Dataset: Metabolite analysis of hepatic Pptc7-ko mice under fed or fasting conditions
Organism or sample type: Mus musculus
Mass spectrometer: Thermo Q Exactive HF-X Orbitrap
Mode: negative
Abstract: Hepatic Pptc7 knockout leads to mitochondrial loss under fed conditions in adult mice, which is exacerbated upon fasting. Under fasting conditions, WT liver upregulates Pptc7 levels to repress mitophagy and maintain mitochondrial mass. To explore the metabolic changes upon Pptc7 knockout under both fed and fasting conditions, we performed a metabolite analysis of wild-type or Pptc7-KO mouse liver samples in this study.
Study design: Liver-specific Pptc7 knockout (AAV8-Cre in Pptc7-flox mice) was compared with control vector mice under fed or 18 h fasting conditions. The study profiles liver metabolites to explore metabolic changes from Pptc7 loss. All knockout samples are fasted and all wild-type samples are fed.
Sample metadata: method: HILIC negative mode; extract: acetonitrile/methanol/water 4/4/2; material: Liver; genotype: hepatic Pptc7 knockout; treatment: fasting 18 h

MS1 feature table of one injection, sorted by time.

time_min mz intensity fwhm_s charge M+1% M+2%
1.04 243.1023 7.2e5 5 - - -
1.04 114.0186 6.7e5 5 - - -
1.04 236.1322 5.9e5 5 - - -
1.04 187.1332 7.8e5 8 - - -
1.06 244.0281 1.3e6 5 - - -
1.06 494.2580 1.2e6 9 - - -
1.07 244.8968 1.4e6 5 - - -
1.07 233.0120 7.5e5 4 - - -
1.08 356.1031 1.7e6 5 1 16 -
1.08 359.0777 8.2e5 4 - - -
1.08 296.0820 7.3e5 5 - - -
1.09 515.3049 1.5e6 6 1 26 -
1.09 251.0154 9.8e5 7 - - -
1.09 489.3220 7.8e5 9 - - -
1.09 832.5119 7.4e5 21 - - -
1.09 836.5369 6.6e5 17 - - -
1.09 288.0214 5.9e5 10 - - -
1.10 810.5291 2.8e6 21 1 54 -
1.10 773.5338 1.9e6 4 1 52 -
1.10 80.9641 1.7e6 7 - - -
1.10 243.0441 1.2e6 10 - - -
1.10 768.5462 8.5e5 26 - - -
1.10 782.4978 7.8e5 18 - - -
1.12 359.1861 2.6e6 8 1 22 -
1.13 747.5184 4.6e6 5 1 47 13
1.13 301.1038 2.6e6 8 1 15 -
1.13 745.5029 1.1e6 6 1 74 -
1.13 743.5424 7.3e5 21 1 24 -
1.14 205.0347 2.7e6 36 1 8 -
1.14 171.0113 1.0e6 10 - - -
1.14 186.1128 7.4e5 17 - - -
1.15 115.0026 2.0e6 3 - - -
1.15 164.0378 3.6e6 14 - - -
1.15 277.0593 1.4e6 7 1 13 34
1.15 345.2067 1.3e6 14 1 21 -
1.16 119.9750 4.1e6 30 - - -
1.16 208.9340 1.3e6 32 - - -
1.17 131.0703 4.3e6 30 1 8 -
1.17 248.0785 1.2e6 9 - - -
1.17 308.0997 8.6e5 9 - - -
1.17 210.9311 6.1e5 28 - - -
1.18 430.8351 6.6e5 35 - - -
1.19 102.0186 7.8e5 59 - - -
1.19 169.9279 6.3e5 6 - - -
1.20 167.9309 2.0e6 6 - - -
1.20 120.0372 5.9e5 51 - - -
1.24 115.0026 3.2e6 8 - - -
1.25 129.0183 4.0e6 19 - - -
1.25 235.9531 3.1e6 42 - - -
1.25 119.9459 6.6e5 64 - - -
1.26 619.2886 4.4e6 32 - - -
1.26 474.8535 1.1e6 51 - - -
1.26 242.0488 8.2e5 19 - - -
1.26 85.0284 7.4e5 15 - - -
1.28 117.0546 1.4e6 4 - - -
1.28 206.0122 6.1e5 13 - - -
1.31 313.9306 1.1e6 38 - - -
1.31 195.9348 9.8e5 6 - - -
1.31 95.9334 8.2e5 5 - - -
1.32 372.8648 5.7e5 35 - - -
1.33 332.8837 9.7e5 56 - - -
1.33 494.8278 8.1e5 36 - - -
1.34 370.8683 2.8e6 35 - - -
1.34 435.8606 1.0e6 36 - - -
1.34 310.9560 6.9e5 36 - - -
1.34 516.8096 6.9e5 38 - - -
1.34 572.8054 6.7e5 36 1 41 -
1.34 456.8429 6.4e5 55 - - -
1.34 234.9285 6.2e5 36 - - -
1.34 396.8760 5.5e5 45 - - -
1.35 85.0033 1.8e6 9 - - -
1.35 68.0131 1.1e6 53 - - -
1.39 135.9700 2.6e6 7 - - -
1.39 79.9562 1.1e6 5 - - -
1.39 147.0791 6.0e5 4 - - -
1.39 141.1232 5.5e5 5 - - -
1.40 534.8202 5.8e5 34 - - -
1.41 296.9795 1.7e6 5 - - -
1.41 80.9641 9.0e5 8 - - -
1.42 140.9676 4.5e6 11 - - -
1.42 232.9612 2.1e6 9 - - -
1.42 294.0052 1.7e6 5 - - -
1.42 136.9903 1.6e6 48 - - -
1.42 79.9563 1.4e6 4 - - -
1.42 91.0291 9.3e5 14 - - -
1.44 211.8015 2.2e6 4 - - -
1.44 594.2717 1.2e6 26 - - -
1.44 146.8493 8.4e5 5 - - -
1.44 140.9072 7.4e5 5 - - -
1.44 154.8755 6.8e5 5 - - -
1.44 597.2894 6.6e5 13 - - -
1.44 212.2059 5.7e5 4 - - -
1.45 620.2921 1.5e6 32 - - -
1.45 227.9966 5.8e5 7 - - -
1.46 175.0174 6.2e5 9 - - -
1.47 101.0233 2.0e6 9 - - -
1.48 414.8867 1.3e6 56 - - -
1.49 287.0882 2.0e6 17 - - -
1.49 580.2924 1.8e6 17 1 32 -
1.49 158.9381 1.3e6 75 - - -
1.49 512.8382 7.9e5 28 - - -
1.49 392.8505 7.6e5 37 - - -
1.49 371.8679 7.3e5 35 - - -
1.49 264.0003 6.3e5 7 - - -
1.49 294.9419 6.1e5 35 - - -
1.50 121.0284 5.1e6 22 1 10 -
1.50 115.0390 4.7e6 23 1 7 -
1.50 150.0220 1.1e6 17 - - -
1.50 447.1340 1.0e6 10 - - -
1.50 263.0438 7.7e5 10 - - -
1.51 194.0486 8.8e5 19 - - -
1.52 159.0289 7.1e5 18 - - -
1.55 181.9943 1.0e6 7 - - -
1.55 184.0607 6.5e5 10 - - -
1.58 159.9645 5.8e5 27 - - -
1.59 417.8730 1.2e6 4 - - -
1.59 243.8990 1.1e6 7 - - -
1.59 198.9036 7.3e5 7 - - -
1.59 502.8505 6.2e5 4 - - -
1.59 317.9018 5.9e5 8 1 22 -
1.59 245.8943 5.8e5 6 - - -
1.60 231.9431 3.1e6 5 - - -
1.60 161.9127 2.8e6 6 - - -
1.60 316.9207 2.2e6 4 - - -
1.60 401.8984 1.9e6 4 - - -
1.60 583.2669 1.9e6 5 1 33 -
1.60 209.9484 1.5e6 6 - - -
1.60 599.2630 1.1e6 6 1 35 -
1.60 134.8936 8.1e5 8 - - -
1.60 486.8762 8.1e5 5 - - -
1.60 332.8949 7.5e5 4 - - -
1.60 212.9082 7.3e5 6 - - -
1.60 597.2467 6.8e5 6 1 37 18
1.60 668.2446 6.6e5 4 - - -
1.61 147.9620 6.5e5 11 - - -
1.61 162.9390 2.9e6 7 - - -
1.61 124.9830 1.1e6 4 - - -
1.63 148.9692 1.1e6 8 - - -
1.65 135.9700 2.3e6 4 - - -
1.67 114.9352 2.8e6 46 - - -
1.68 263.0438 8.3e5 4 - - -
1.71 227.9967 7.0e5 6 - - -
1.71 232.9612 6.1e5 5 - - -
1.73 123.9010 1.1e6 55 - - -
1.73 151.0061 7.2e5 11 - - -
1.74 208.0465 1.5e6 11 - - -
1.74 377.0908 1.3e6 16 - - -
1.74 531.3004 1.1e6 32 - - -
1.74 225.9667 7.8e5 10 - - -
1.74 449.1497 7.3e5 9 - - -
1.75 119.9750 5.0e6 90 - - -
1.75 115.0026 6.2e5 41 - - -
1.76 216.9663 5.8e5 9 - - -
1.77 116.9334 1.2e6 46 - - -
1.80 597.2882 6.3e5 15 - - -
1.81 80.9641 1.0e6 7 - - -
1.81 241.9405 8.5e5 5 - - -
1.83 157.9619 1.2e6 5 - - -
1.84 72.9920 2.5e6 10 - - -
1.84 156.8345 5.6e5 7 - - -
1.85 135.9700 2.6e6 14 - - -
1.85 111.0077 1.5e6 18 - - -
1.85 100.0029 9.1e5 10 - - -
1.86 93.0084 1.3e6 57 - - -
1.88 457.2805 1.2e6 18 1 34 -
1.88 455.2649 1.2e6 20 - - -
1.88 209.0449 7.0e5 34 - - -
1.88 367.0854 5.5e5 6 - - -
1.90 122.9747 2.6e6 5 - - -
1.92 200.0016 4.5e6 8 - - -
1.92 208.0643 1.9e6 16 - - -
1.92 145.0497 1.8e6 4 - - -
1.93 596.2879 2.4e6 28 - - -
1.93 159.1018 1.2e6 6 - - -
1.93 113.0234 8.2e5 7 - - -
1.93 143.0704 7.2e5 8 - - -
1.93 513.5271 6.7e5 10 - - -
1.93 165.0548 5.8e5 15 - - -
1.94 447.2055 6.7e5 9 - - -
1.95 180.0328 2.2e6 11 - - -
1.95 363.2177 9.4e5 29 - - -
1.96 516.2884 4.3e6 19 - - -
1.96 517.2839 1.2e6 18 1 23 -
1.96 500.2678 8.0e5 9 - - -
1.97 124.0063 2.8e6 12 - - -
1.97 151.0392 5.8e5 13 - - -
1.99 129.0296 5.6e5 12 - - -
1.99 151.0603 2.1e6 14 - - -
1.99 133.9454 5.9e5 6 - - -
1.99 515.0309 5.5e5 11 - - -
2.01 91.0291 9.7e5 40 - - -
2.04 137.9856 2.3e6 20 - - -
2.04 254.1759 9.8e5 15 - - -
2.04 171.1018 6.7e5 43 - - -
2.04 80.9158 5.5e5 22 - - -
2.05 85.0033 2.1e6 53 - - -
2.07 349.2017 3.5e6 9 1 23 -
2.07 197.0422 2.2e6 20 - - -
2.07 555.2725 2.0e6 10 1 31 -
2.07 345.1703 1.0e6 6 1 20 -
